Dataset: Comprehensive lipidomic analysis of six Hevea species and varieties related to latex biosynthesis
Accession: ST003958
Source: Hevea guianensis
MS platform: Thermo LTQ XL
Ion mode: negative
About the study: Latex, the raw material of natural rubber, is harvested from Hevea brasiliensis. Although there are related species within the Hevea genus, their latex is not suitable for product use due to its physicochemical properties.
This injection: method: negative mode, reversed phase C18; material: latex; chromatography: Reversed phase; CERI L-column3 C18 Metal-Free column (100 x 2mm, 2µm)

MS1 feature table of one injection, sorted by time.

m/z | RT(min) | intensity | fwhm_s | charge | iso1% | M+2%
544.1 | 0.16 | 2.4e3 | 12 | - | - | -
543.1 | 0.30 | 8.7e3 | 113 | - | - | -
250.1 | 0.37 | 2.9e3 | 9 | - | - | -
250.2 | 0.40 | 2.9e3 | 11 | - | - | -
425.1 | 0.43 | 3.5e3 | 11 | - | - | -
1262.7 | 0.55 | 2.6e3 | 13 | - | - | -
214.9 | 0.55 | 2.6e3 | 10 | - | - | -
387.1 | 0.60 | 2.1e3 | 11 | - | - | -
250.1 | 0.75 | 3.8e3 | 13 | - | - | -
210.9 | 0.87 | 3.3e3 | 33 | - | - | -
233.2 | 0.88 | 7.3e3 | 25 | - | - | -
1262.7 | 0.95 | 2.4e3 | 20 | - | - | -
250.2 | 0.96 | 2.9e3 | 10 | - | - | -
322.7 | 1.09 | 1.8e3 | 10 | - | - | -
501.1 | 1.18 | 1.8e4 | 8 | 1 | 30 | -
1262.7 | 1.18 | 2.1e3 | 8 | - | - | -
425.1 | 1.21 | 3.4e3 | 13 | - | - | -
210.9 | 1.29 | 2.6e3 | 13 | - | - | -
249.1 | 1.30 | 1.5e4 | 49 | - | - | -
880.4 | 1.32 | 2.1e3 | 19 | - | - | -
544.0 | 1.44 | 2.0e3 | 8 | - | - | -
1262.7 | 1.62 | 2.0e3 | 12 | - | - | -
880.4 | 1.81 | 2.2e3 | 26 | - | - | -
1122.3 | 1.84 | 2.4e3 | 12 | - | - | -
425.1 | 1.90 | 3.1e3 | 37 | - | - | -
1146.0 | 1.99 | 2.6e3 | 23 | - | - | -
233.2 | 2.00 | 6.9e3 | 17 | - | - | -
502.1 | 2.00 | 4.5e3 | 9 | - | - | -
249.1 | 2.01 | 1.3e4 | 26 | - | - | -
233.1 | 2.19 | 7.5e3 | 13 | - | - | -
250.2 | 2.23 | 2.8e3 | 15 | - | - | -
1262.7 | 2.29 | 2.5e3 | 34 | - | - | -
544.1 | 2.30 | 2.4e3 | 11 | - | - | -
233.1 | 2.34 | 5.6e3 | 8 | - | - | -
501.1 | 2.36 | 1.1e4 | 21 | - | - | -
425.1 | 2.40 | 6.5e3 | 15 | - | - | -
517.1 | 2.43 | 3.3e3 | 15 | - | - | -
1122.3 | 2.46 | 2.5e3 | 27 | - | - | -
262.8 | 2.46 | 2.5e3 | 12 | - | - | -
880.4 | 2.46 | 2.3e3 | 31 | - | - | -
502.1 | 2.48 | 6.5e3 | 18 | - | - | -
249.1 | 2.54 | 1.4e4 | 35 | - | - | -
641.1 | 2.61 | 1.1e4 | 37 | - | - | -
1122.3 | 2.69 | 3.2e3 | 188 | - | - | -
219.8 | 2.69 | 2.0e3 | 9 | - | - | -
1146.0 | 2.79 | 2.7e3 | 20 | - | - | -
880.4 | 2.80 | 2.3e3 | 13 | - | - | -
501.2 | 2.84 | 3.0e3 | 11 | - | - | -
538.1 | 2.84 | 2.7e3 | 8 | - | - | -
529.2 | 2.87 | 4.7e3 | 8 | - | - | -
543.1 | 2.90 | 8.1e3 | 71 | - | - | -
233.2 | 2.90 | 6.7e3 | 94 | - | - | -
642.1 | 3.17 | 4.2e3 | 41 | - | - | -
1146.0 | 3.23 | 2.3e3 | 8 | - | - | -
249.1 | 3.24 | 1.4e4 | 47 | - | - | -
210.9 | 3.24 | 2.6e3 | 12 | - | - | -
543.1 | 3.31 | 8.4e3 | 143 | - | - | -
1262.7 | 3.36 | 2.3e3 | 22 | - | - | -
1146.0 | 3.47 | 2.8e3 | 11 | - | - | -
249.1 | 3.54 | 1.4e4 | 49 | - | - | -
250.1 | 3.61 | 2.7e3 | 12 | - | - | -
544.1 | 3.73 | 2.5e3 | 22 | - | - | -
502.1 | 3.77 | 2.7e3 | 21 | - | - | -
1146.0 | 3.84 | 2.4e3 | 30 | - | - | -
641.1 | 3.87 | 1.1e4 | 75 | - | - | -
501.1 | 3.98 | 7.0e3 | 38 | 1 | 38 | -
544.1 | 4.02 | 2.3e3 | 12 | - | - | -
233.2 | 4.09 | 7.0e3 | 52 | - | - | -
425.1 | 4.10 | 3.1e3 | 61 | - | - | -
1262.7 | 4.23 | 2.5e3 | 9 | - | - | -
425.1 | 4.31 | 3.0e3 | 15 | - | - | -
642.1 | 4.37 | 4.8e3 | 118 | - | - | -
210.9 | 4.38 | 3.3e3 | 13 | - | - | -
250.1 | 4.39 | 2.5e3 | 15 | - | - | -
501.1 | 4.40 | 6.6e3 | 21 | - | - | -
249.1 | 4.45 | 1.3e4 | 18 | - | - | -
1262.7 | 4.46 | 2.4e3 | 9 | - | - | -
214.9 | 4.56 | 1.8e3 | 13 | - | - | -
643.1 | 4.70 | 2.0e3 | 8 | - | - | -
544.1 | 4.72 | 2.3e3 | 11 | - | - | -
425.1 | 4.73 | 2.6e3 | 19 | - | - | -
249.1 | 4.75 | 1.3e4 | 17 | 1 | 18 | -
387.0 | 4.75 | 1.9e3 | 4 | - | - | -
225.0 | 4.76 | 1.6e3 | 7 | - | - | -
502.1 | 4.85 | 3.1e3 | 49 | - | - | -
1262.7 | 4.85 | 2.3e3 | 9 | - | - | -
1146.0 | 4.88 | 2.6e3 | 75 | - | - | -
425.1 | 4.93 | 2.6e3 | 12 | - | - | -
210.9 | 4.99 | 3.4e3 | 22 | - | - | -
641.1 | 5.07 | 1.2e4 | 107 | - | - | -
425.1 | 5.24 | 3.5e3 | 19 | - | - | -
544.0 | 5.24 | 2.7e3 | 7 | - | - | -
250.2 | 5.25 | 3.0e3 | 12 | - | - | -
502.1 | 5.32 | 3.2e3 | 21 | - | - | -
210.9 | 5.44 | 3.6e3 | 23 | - | - | -
1262.7 | 5.47 | 2.3e3 | 15 | - | - | -
233.2 | 5.51 | 6.2e3 | 28 | - | - | -
250.1 | 5.52 | 2.9e3 | 9 | - | - | -
201.4 | 5.52 | 1.4e3 | 4 | - | - | -
544.1 | 5.55 | 2.7e3 | 4 | - | - | -
